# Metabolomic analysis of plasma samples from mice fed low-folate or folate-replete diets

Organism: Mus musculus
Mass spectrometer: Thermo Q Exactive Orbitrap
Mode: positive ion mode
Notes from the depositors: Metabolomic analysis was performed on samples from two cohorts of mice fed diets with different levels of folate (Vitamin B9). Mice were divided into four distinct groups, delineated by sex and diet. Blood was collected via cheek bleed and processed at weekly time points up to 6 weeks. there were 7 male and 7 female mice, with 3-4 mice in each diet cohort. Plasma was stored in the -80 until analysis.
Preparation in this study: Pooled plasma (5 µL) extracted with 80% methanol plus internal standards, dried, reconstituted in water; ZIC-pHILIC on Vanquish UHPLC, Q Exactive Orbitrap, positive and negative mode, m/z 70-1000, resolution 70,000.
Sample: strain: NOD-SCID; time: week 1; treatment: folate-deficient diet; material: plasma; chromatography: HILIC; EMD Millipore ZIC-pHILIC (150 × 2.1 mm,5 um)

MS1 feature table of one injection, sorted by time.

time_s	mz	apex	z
190	152.107	1.5e5	-
190	179.104	1.1e5	-
190	154.097	1.0e5	-
190	228.123	8.4e4	-
190	280.162	8.0e4	-
191	159.092	2.5e5	-
191	171.121	2.4e5	-
191	193.159	1.3e5	-
191	120.081	8.4e4	-
193	126.103	6.4e5	-
193	192.087	4.6e5	-
193	111.092	3.6e5	-
193	124.112	3.4e5	-
193	239.175	3.1e5	-
193	250.093	2.2e5	-
193	202.050	1.9e5	-
193	842.736	1.6e5	-
193	210.111	1.4e5	-
193	138.055	1.3e5	-
193	203.058	1.3e5	-
193	366.210	1.2e5	-
193	157.052	1.2e5	-
193	167.093	1.0e5	-
193	420.331	9.8e4	-
193	142.098	9.7e4	-
193	157.097	8.0e4	-
193	136.076	7.4e4	-
193	746.569	7.2e4	-
194	104.071	6.0e5	-
194	228.232	4.2e5	-
194	153.091	2.8e5	-
194	128.082	1.9e5	-
194	90.177	1.4e5	-
194	176.092	1.3e5	-
194	109.076	1.0e5	-
194	801.617	9.2e4	-
194	140.071	9.0e4	-
194	180.102	8.1e4	-
194	836.746	7.9e4	-
194	166.123	7.7e4	-
194	153.016	7.2e4	-
195	223.118	2.6e5	-
195	126.055	1.4e5	-
195	134.071	8.7e4	-
196	103.087	4.7e5	-
196	84.508	2.8e5	-
196	253.128	2.5e5	-
196	151.097	2.5e5	-
196	122.071	2.0e5	-
196	105.954	2.0e5	-
196	271.319	1.8e5	-
196	135.081	1.6e5	-
196	81.045	1.3e5	-
196	87.063	1.3e5	-
196	843.070	1.2e5	-
196	194.139	1.1e5	-
196	270.155	7.8e4	-
197	128.071	6.6e5	-
197	142.123	6.6e5	-
197	212.085	4.1e5	-
197	272.185	2.3e5	-
197	172.072	1.7e5	-
197	153.055	1.0e5	-
197	187.004	7.4e4	-
198	289.248	1.3e5	-
198	112.076	1.1e5	-
198	216.196	9.5e4	-
198	190.086	8.3e4	-
198	229.199	8.0e4	-
200	270.315	7.9e5	-
200	263.139	1.7e5	-
201	212.085	4.8e5	-
201	188.092	2.0e5	-
201	282.191	1.9e5	-
201	242.223	1.5e5	-
201	182.085	8.9e4	-
202	279.134	2.0e5	-
202	212.109	1.5e5	-
202	212.015	1.5e5	-
202	244.154	1.4e5	-
202	453.239	1.3e5	-
202	91.971	9.7e4	-
202	256.263	8.4e4	-
202	838.558	7.3e4	-
203	621.313	1.6e5	-
203	170.081	9.1e4	-
204	149.071	2.0e5	-
204	621.063	1.3e5	-
204	190.071	1.2e5	-
204	251.047	9.3e4	-
204	204.066	9.1e4	-
204	87.287	8.7e4	-
204	854.564	8.4e4	-
204	180.175	8.1e4	-
204	151.112	7.9e4	-
204	132.065	7.9e4	-
204	829.554	7.7e4	-
204	196.080	7.4e4	-
204	215.103	7.2e4	-
206	167.082	3.0e5	-
206	90.066	2.8e5	-
206	146.081	1.4e5	-
206	273.144	8.3e4	-
206	213.160	7.9e4	-
206	161.096	7.7e4	-
206	72.044	7.1e4	-
207	92.045	8.5e4	-
208	195.076	3.2e5	-
208	156.063	1.9e5	-
208	234.096	1.3e5	-
209	160.133	3.7e5	-
209	114.128	1.7e5	-
209	829.752	7.6e4	-
210	185.092	7.9e5	1
210	163.075	1.1e5	-
210	205.126	9.4e4	-
210	900.798	7.9e4	-
210	211.108	7.5e4	-
210	239.149	7.1e4	-
212	233.092	7.1e5	-
212	127.039	4.0e5	-
212	232.165	1.2e5	-
212	92.732	1.0e5	-
212	89.729	8.8e4	-
212	234.085	7.6e4	-
213	263.102	2.5e5	-
213	209.129	1.3e5	-
213	186.160	7.4e4	-
214	211.144	2.3e5	-
214	220.206	1.1e5	-
214	200.164	7.5e4	-
215	112.051	8.0e5	-
215	242.284	2.1e5	-
215	212.013	1.6e5	-
215	84.620	1.1e5	-
215	319.165	1.1e5	-
215	100.112	1.0e5	-
215	174.113	9.3e4	-
215	324.059	7.9e4	-
216	85.076	1.0e6	-
216	103.087	3.8e5	-
216	113.071	3.3e5	-
216	151.098	2.2e5	-
216	109.032	1.7e5	-
216	113.035	1.6e5	-
216	141.066	1.5e5	-
216	98.984	9.0e4	-
216	87.055	8.6e4	-
216	115.087	7.9e4	-
218	245.149	3.9e5	-
218	452.737	2.2e5	-
218	308.085	2.1e5	-
218	232.142	2.1e5	-
218	85.028	2.0e5	-
218	155.064	1.9e5	-
218	132.102	1.3e5	-
218	87.063	1.2e5	-
218	858.585	7.9e4	-
218	257.165	7.5e4	-
218	902.813	7.3e4	-
219	232.150	4.3e5	1
219	240.102	2.9e5	-
219	377.145	2.7e5	1
219	232.166	1.5e5	-
219	192.131	1.4e5	-
219	243.149	8.1e4	-
219	175.148	7.8e4	-
220	142.086	3.4e5	-
220	151.061	2.8e5	-
220	468.235	1.9e5	-
220	173.081	1.5e5	-
220	243.134	8.6e4	-
220	232.061	8.2e4	-
221	160.097	2.6e5	-
221	261.121	1.1e5	-
221	843.069	9.4e4	-
221	389.083	9.1e4	-
221	391.960	8.7e4	-
222	120.044	2.1e5	-
222	205.118	1.8e5	-
222	92.008	1.1e5	-
222	220.182	7.1e4	-
224	204.123	7.4e5	-
225	121.040	3.2e5	-
225	215.103	9.0e4	-
225	283.104	9.0e4	-
225	183.102	8.5e4	-
225	89.842	7.6e4	-
225	139.098	7.6e4	-
225	169.086	7.5e4	-
225	123.066	7.3e4	-
225	127.075	7.3e4	-
225	251.160	7.2e4	-
225	180.175	7.1e4	-
226	118.123	3.9e5	-
226	253.118	7.8e4	-
226	271.166	7.3e4	-
226	241.093	7.1e4	-
227	229.155	3.3e5	-
227	90.066	2.4e5	-
